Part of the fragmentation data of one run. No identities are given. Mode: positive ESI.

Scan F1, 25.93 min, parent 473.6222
333.324/8%|347.300/10%|375.092/5%|418.320/8%|427.437/11%|
428.078/15%|437.442/100%|444.247/6%|450.406/7%|455.439/84%

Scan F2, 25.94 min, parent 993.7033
682.582/13%|715.692/20%|865.657/20%|866.812/48%|895.981/18%|
906.796/25%|907.850/51%|947.870/26%|975.258/13%|975.900/100%

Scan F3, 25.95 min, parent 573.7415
305.256/19%|319.305/29%|363.335/40%|485.556/33%|501.724/19%|
513.567/31%|515.579/100%|516.477/27%|554.261/31%|555.495/43%

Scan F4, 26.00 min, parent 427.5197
167.017/35%|170.988/9%|188.956/16%|301.262/82%|302.271/10%|
315.284/100%|316.217/16%|329.407/3%|409.350/5%

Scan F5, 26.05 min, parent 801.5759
491.459/44%|550.535/9%|551.483/14%|633.525/20%|634.533/100%|
651.760/12%|663.759/19%|674.569/16%|783.700/99%|784.766/12%

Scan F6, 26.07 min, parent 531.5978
229.171/7%|311.263/6%|363.356/14%|369.323/9%|381.302/6%|
394.058/4%|447.423/6%|485.724/4%|513.498/100%|514.567/25%

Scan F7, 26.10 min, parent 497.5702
170.986/14%|327.749/14%|371.337/14%|397.473/25%|427.353/18%|
437.280/21%|439.489/21%|461.450/14%|465.513/12%|479.489/100%

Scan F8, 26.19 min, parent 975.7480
405.424/4%|519.570/12%|535.527/9%|681.676/100%|692.755/5%|
697.593/60%|813.821/13%

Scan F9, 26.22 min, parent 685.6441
317.294/17%|333.388/53%|373.389/37%|389.477/26%|391.361/100%|
571.536/25%|573.761/18%|585.494/30%|615.591/36%|667.647/24%

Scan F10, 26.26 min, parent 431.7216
193.134/48%|263.322/32%|269.229/100%|307.250/38%|327.894/35%|
329.164/71%|363.406/47%|367.345/41%|371.400/42%|413.380/85%

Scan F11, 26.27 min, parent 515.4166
371.294/6%|385.457/10%|427.465/12%|428.528/16%|443.433/15%|
457.517/61%|470.447/3%|483.545/35%|497.464/100%|498.365/4%

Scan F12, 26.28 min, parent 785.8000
491.407/100%|492.423/10%|535.505/44%|536.662/5%|621.768/5%

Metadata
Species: Actaea racemosa
Acquired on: LTQ XL
Preparation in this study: Plant material and supplements extracted; some extracts fractionated by water-methanol steps; analysed by LC-MS/MS on an LTQ XL.
Material: seed extract
Dataset: Analysis of botanicals and botanical supplements by LC-MS/MS-based molecular networking: approaches for annotating plant metabolites and authentication
